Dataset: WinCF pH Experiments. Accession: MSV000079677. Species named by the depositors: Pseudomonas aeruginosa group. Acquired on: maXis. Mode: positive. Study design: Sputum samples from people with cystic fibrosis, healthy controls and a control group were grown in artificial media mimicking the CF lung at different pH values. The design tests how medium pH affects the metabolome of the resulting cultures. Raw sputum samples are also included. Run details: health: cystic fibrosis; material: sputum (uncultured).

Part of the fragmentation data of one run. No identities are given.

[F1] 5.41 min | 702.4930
|m/z (Th)|Int.|
|---:|---:|
|105.108|4|
|124.999|4|
|145.045|4|
|147.066|4|
|184.071|60|
|185.075|6|
|201.123|4|
|275.748|7|
|286.099|5|
|286.153|4|
|288.289|100|
|288.788|6|
|289.291|30|
|290.289|4|
|313.273|5|
|360.744|4|
|461.077|3|
|470.162|3|
|475.200|3|
|504.310|4|
|606.533|4|
|685.504|4|

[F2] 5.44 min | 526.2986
|m/z (Th)|Int.|
|---:|---:|
|106.048|9|
|110.102|6|
|111.118|6|
|125.098|8|
|135.003|7|
|155.008|10|
|158.126|7|
|161.142|7|
|164.008|6|
|164.156|7|
|165.169|7|
|173.020|10|
|196.039|6|
|265.257|9|
|337.268|10|
|339.289|100|
|340.287|27|
|341.268|7|
|352.284|12|
|353.276|10|
|356.299|7|
|434.169|7|

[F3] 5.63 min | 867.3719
|m/z (Th)|Int.|
|---:|---:|
|104.110|15|
|105.025|12|
|244.268|13|
|288.110|8|
|351.207|13|
|356.243|12|
|437.192|13|
|452.974|10|
|453.166|100|
|454.172|27|
|456.182|9|
|524.202|9|
|542.313|20|
|542.340|9|
|571.451|10|
|584.211|11|
|591.191|10|
|608.763|12|
|701.770|8|
|714.263|11|
|778.463|8|
|846.120|10|

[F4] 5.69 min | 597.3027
|m/z (Th)|Int.|
|---:|---:|
|97.105|8|
|98.981|9|
|104.112|9|
|107.084|7|
|123.119|7|
|129.102|9|
|145.988|7|
|146.979|7|
|155.008|11|
|163.058|9|
|173.018|7|
|233.297|8|
|263.231|12|
|283.289|9|
|311.125|16|
|337.273|100|
|338.275|20|
|339.288|19|
|408.889|8|
|498.271|8|
|538.599|7|
|539.286|8|

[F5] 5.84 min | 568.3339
|m/z (Th)|Int.|
|---:|---:|
|104.108|62|
|141.066|12|
|146.981|17|
|147.985|12|
|158.101|13|
|183.112|14|
|184.072|100|
|185.089|13|
|207.994|15|
|210.986|16|
|253.152|13|
|266.080|12|
|291.195|16|
|383.255|13|
|385.273|20|
|391.171|13|
|444.220|12|
|463.224|18|
|473.188|15|
|479.313|14|
|507.245|20|
|510.269|15|

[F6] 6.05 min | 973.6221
|m/z (Th)|Int.|
|---:|---:|
|104.106|12|
|140.069|17|
|184.071|20|
|338.279|13|
|358.106|13|
|464.314|12|
|478.331|14|
|494.334|15|
|496.337|100|
|497.344|38|
|498.348|14|
|518.311|26|
|520.345|29|
|522.352|15|
|544.332|19|
|545.331|11|
|545.366|11|
|556.243|11|
|560.310|17|
|561.321|16|
|577.057|11|
|643.285|11|

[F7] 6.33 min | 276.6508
|m/z (Th)|Int.|
|---:|---:|
|104.109|26|
|106.111|12|
|117.069|11|
|130.025|9|
|131.001|9|
|141.037|12|
|149.023|100|
|154.942|10|
|162.938|11|
|173.052|10|
|179.100|10|
|184.073|15|
|192.958|12|
|198.967|9|
|216.978|9|
|224.106|9|
|233.133|11|
|235.171|18|
|237.019|13|
|242.036|10|
|254.993|10|
|272.995|20|

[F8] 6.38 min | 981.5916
|m/z (Th)|Int.|
|---:|---:|
|80.044|14|
|118.085|12|
|120.104|12|
|199.180|12|
|261.043|10|
|333.169|11|
|339.310|11|
|344.313|11|
|459.253|19|
|462.312|11|
|480.393|10|
|496.337|18|
|502.289|100|
|503.365|11|
|506.339|12|
|522.355|37|
|523.429|21|
|544.339|49|
|545.344|25|
|545.467|22|
|560.283|10|
|561.328|11|

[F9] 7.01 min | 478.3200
|m/z (Th)|Int.|
|---:|---:|
|140.144|5|
|152.078|5|
|155.116|7|
|167.085|7|
|168.073|7|
|172.133|7|
|184.090|6|
|187.066|6|
|196.875|7|
|201.013|7|
|210.894|6|
|247.241|7|
|263.122|6|
|296.675|7|
|297.233|5|
|308.334|7|
|329.208|6|
|339.226|7|
|339.296|7|
|342.934|7|
|451.414|11|
|478.320|100|

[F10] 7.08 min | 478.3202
|m/z (Th)|Int.|
|---:|---:|
|110.108|18|
|110.982|12|
|136.075|15|
|136.885|14|
|144.935|13|
|156.011|11|
|165.117|15|
|167.054|12|
|173.026|15|
|177.105|11|
|213.010|11|
|235.089|14|
|294.309|13|
|303.091|12|
|306.123|12|
|308.331|18|
|309.121|12|
|325.321|13|
|326.341|19|
|337.209|16|
|374.344|12|
|478.319|100|

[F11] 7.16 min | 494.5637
|m/z (Th)|Int.|
|---:|---:|
|98.099|11|
|98.986|10|
|104.106|11|
|107.078|9|
|133.086|19|
|140.070|18|
|142.026|10|
|153.102|11|
|177.106|9|
|184.073|13|
|188.068|15|
|195.011|9|
|216.137|10|
|242.283|10|
|270.313|10|
|274.183|11|
|283.175|9|
|320.331|25|
|320.399|9|
|321.330|20|
|322.339|9|
|494.563|100|

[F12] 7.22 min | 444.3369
|m/z (Th)|Int.|
|---:|---:|
|99.082|10|
|111.047|10|
|116.103|8|
|121.066|10|
|137.046|10|
|147.051|10|
|147.117|9|
|167.018|11|
|169.059|9|
|229.117|8|
|239.947|10|
|297.076|8|
|297.295|9|
|318.250|9|
|318.311|8|
|337.209|9|
|357.223|10|
|393.427|10|
|413.691|8|
|417.410|9|
|442.731|10|
|444.334|100|
